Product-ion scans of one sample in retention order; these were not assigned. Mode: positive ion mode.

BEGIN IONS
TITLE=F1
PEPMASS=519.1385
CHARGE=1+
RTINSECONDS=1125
281.0514 100
299.0621 89
149.0451 73
415.0375 27
344.9767 25
221.0855 17
326.9676 13
341.0177 12
147.0659 12
167.0555 10
END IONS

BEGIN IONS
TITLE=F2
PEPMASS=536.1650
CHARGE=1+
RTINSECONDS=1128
281.0513 100
299.0620 80
415.0371 56
149.0450 54
344.9770 20
341.0182 14
359.0288 14
221.0847 14
147.0658 13
326.9662 12
END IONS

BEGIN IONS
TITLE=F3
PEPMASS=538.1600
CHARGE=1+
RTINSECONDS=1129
283.0486 100
417.0355 84
301.0594 82
281.0514 82
149.0450 77
299.0618 58
282.0517 36
300.0621 28
346.9743 24
151.0417 21
END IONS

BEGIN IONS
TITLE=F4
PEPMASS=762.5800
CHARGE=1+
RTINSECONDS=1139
184.0736 100
186.0779 45
185.0772 44
187.0815 11
124.9998 5
127.0038 2
188.0825 1
END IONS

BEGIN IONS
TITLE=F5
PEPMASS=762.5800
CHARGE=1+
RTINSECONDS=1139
184.0581 100
185.0826 50
186.0555 45
187.0544 9
499.4398 1
188.1858 1
END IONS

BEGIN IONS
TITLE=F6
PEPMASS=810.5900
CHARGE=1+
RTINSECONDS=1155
184.0281 100
750.5617 26
185.0610 17
749.5387 6
751.5486 5
626.6084 2
186.0033 2
523.4212 1
END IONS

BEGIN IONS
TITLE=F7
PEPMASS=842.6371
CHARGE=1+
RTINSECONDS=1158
659.5022 100
184.0736 41
146.9820 30
637.5197 20
783.4940 14
158.0109 2
440.8442 2
504.3328 2
123.1041 2
758.1569 2
END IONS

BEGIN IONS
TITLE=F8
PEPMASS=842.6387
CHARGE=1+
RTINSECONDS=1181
783.5881 100
784.6269 59
184.0349 20
782.6290 17
550.3828 5
659.6573 4
528.6205 3
767.6893 3
824.6503 3
701.5078 2
END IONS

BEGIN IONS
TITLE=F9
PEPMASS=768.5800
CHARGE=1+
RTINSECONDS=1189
184.0268 100
185.0475 19
527.4539 7
709.6354 6
186.0730 4
526.3634 3
587.6588 3
528.3762 2
481.5169 2
708.7791 1
END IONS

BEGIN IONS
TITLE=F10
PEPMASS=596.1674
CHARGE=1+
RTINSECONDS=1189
355.0707 100
221.0849 31
285.0101 24
281.0516 18
400.9856 15
149.0452 15
299.0623 15
239.0954 10
415.0376 10
266.9997 9
END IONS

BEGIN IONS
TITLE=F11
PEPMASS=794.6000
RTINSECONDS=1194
735.5699 100
184.0759 63
611.5443 17
734.9162 12
185.0411 9
527.3594 4
526.3625 2
186.1015 1
733.6849 1
507.4058 1
END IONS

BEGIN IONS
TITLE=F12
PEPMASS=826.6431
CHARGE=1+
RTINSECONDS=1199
767.6105 100
768.7319 44
808.5928 13
464.4959 12
462.4543 10
766.6757 10
184.1105 9
643.5156 8
641.7585 7
796.8078 7
END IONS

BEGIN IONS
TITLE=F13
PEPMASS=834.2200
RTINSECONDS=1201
774.6083 100
184.0506 43
775.6061 37
817.1834 25
650.6030 12
773.6595 11
651.6531 4
815.8021 3
817.8854 2
649.6592 2
END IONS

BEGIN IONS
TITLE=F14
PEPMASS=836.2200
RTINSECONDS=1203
184.0369 100
819.2297 38
776.5950 30
777.5255 16
185.0581 7
652.6109 5
775.6741 4
818.2379 4
653.5550 3
803.0619 2
END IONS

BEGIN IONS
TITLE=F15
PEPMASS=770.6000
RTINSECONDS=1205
184.0809 100
185.0667 22
186.0719 5
END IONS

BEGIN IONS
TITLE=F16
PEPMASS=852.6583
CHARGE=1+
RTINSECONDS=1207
793.6138 100
794.7910 58
792.7413 28
735.8040 26
834.7739 24
669.6616 13
464.4647 12
711.7622 11
792.0302 11
833.7652 11
END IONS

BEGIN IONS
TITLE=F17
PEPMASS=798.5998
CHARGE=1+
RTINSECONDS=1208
184.0597 100
755.5106 16
185.0161 11
186.0257 8
657.5256 5
739.5682 3
673.5090 3
754.5549 3
674.5262 2
675.5659 2
END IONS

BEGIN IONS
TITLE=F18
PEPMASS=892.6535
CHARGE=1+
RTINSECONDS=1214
834.7255 100
761.7302 15
833.6351 8
832.9186 4
874.7665 4
760.8261 3
490.4719 2
875.6772 2
756.6733 2
550.5069 2
END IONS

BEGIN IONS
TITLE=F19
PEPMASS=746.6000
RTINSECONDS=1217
703.4694 100
184.0400 45
605.5355 17
185.0529 10
623.5031 9
386.2463 5
481.2366 4
186.0480 3
704.0884 3
463.1888 2
END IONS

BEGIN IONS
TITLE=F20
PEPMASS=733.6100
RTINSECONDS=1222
184.0786 100
185.0677 33
715.7186 19
186.0851 12
714.8598 1
END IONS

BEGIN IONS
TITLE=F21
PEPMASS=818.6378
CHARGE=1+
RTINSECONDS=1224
760.7012 100
759.6667 13
184.1302 13
690.3487 4
504.5133 3
677.3952 2
730.0996 1
578.5079 1
478.5493 1
801.0545 1
END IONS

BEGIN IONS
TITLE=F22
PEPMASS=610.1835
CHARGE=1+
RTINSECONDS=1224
355.0712 100
221.0852 38
285.0105 34
281.0521 23
149.0454 21
356.0717 19
299.0628 18
400.9863 18
239.0957 13
267.0001 12
END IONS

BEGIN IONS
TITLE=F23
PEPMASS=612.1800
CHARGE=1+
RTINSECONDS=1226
357.0683 100
355.0706 71
356.0711 52
221.0847 37
285.0098 25
149.0450 24
281.0515 19
402.9830 19
287.0072 16
299.0621 16
END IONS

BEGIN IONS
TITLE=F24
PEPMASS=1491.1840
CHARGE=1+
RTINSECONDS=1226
943.6554 100
944.6520 100
760.6031 77
731.6285 62
761.5969 60
732.6343 45
774.6282 10
775.6559 8
745.6245 4
1433.1323 3
END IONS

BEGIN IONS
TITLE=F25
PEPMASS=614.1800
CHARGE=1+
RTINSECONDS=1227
357.0684 100
359.0664 57
358.0686 48
356.0714 34
221.0847 26
287.0071 26
223.0811 24
355.0708 24
149.0451 23
283.0486 19
END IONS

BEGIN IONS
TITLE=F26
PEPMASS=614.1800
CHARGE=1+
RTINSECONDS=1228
357.1062 100
359.1091 66
358.1086 60
356.1370 32
355.1169 23
581.1974 12
597.1987 11
283.0986 6
373.1566 5
375.1809 4
END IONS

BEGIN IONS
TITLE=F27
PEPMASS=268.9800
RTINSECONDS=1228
268.9795 100
253.9613 1
119.9555 1
END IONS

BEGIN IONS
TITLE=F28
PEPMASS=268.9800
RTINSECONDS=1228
251.2316 100
223.2008 24
233.2464 16
177.1131 8
181.1383 7
169.9753 6
140.9369 6
167.0774 6
127.0447 6
225.1006 6
END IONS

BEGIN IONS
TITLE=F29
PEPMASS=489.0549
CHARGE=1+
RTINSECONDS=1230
400.9857 100
418.9955 40
149.0450 17
489.0576 6
209.0488 4
481.9031 4
470.1616 4
390.7281 4
209.2551 3
276.9308 3
END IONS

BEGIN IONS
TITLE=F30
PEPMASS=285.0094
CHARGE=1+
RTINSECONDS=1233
269.0717 100
267.3112 46
187.1115 11
239.1147 10
197.1359 8
249.2835 6
241.2592 5
152.1805 5
211.7518 5
227.0154 5
END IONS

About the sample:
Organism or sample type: Homo sapiens
MS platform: LTQ Velos ETD
Material: blood plasma
Method: LC-MS/MS lipidomics, positive mode
Dataset: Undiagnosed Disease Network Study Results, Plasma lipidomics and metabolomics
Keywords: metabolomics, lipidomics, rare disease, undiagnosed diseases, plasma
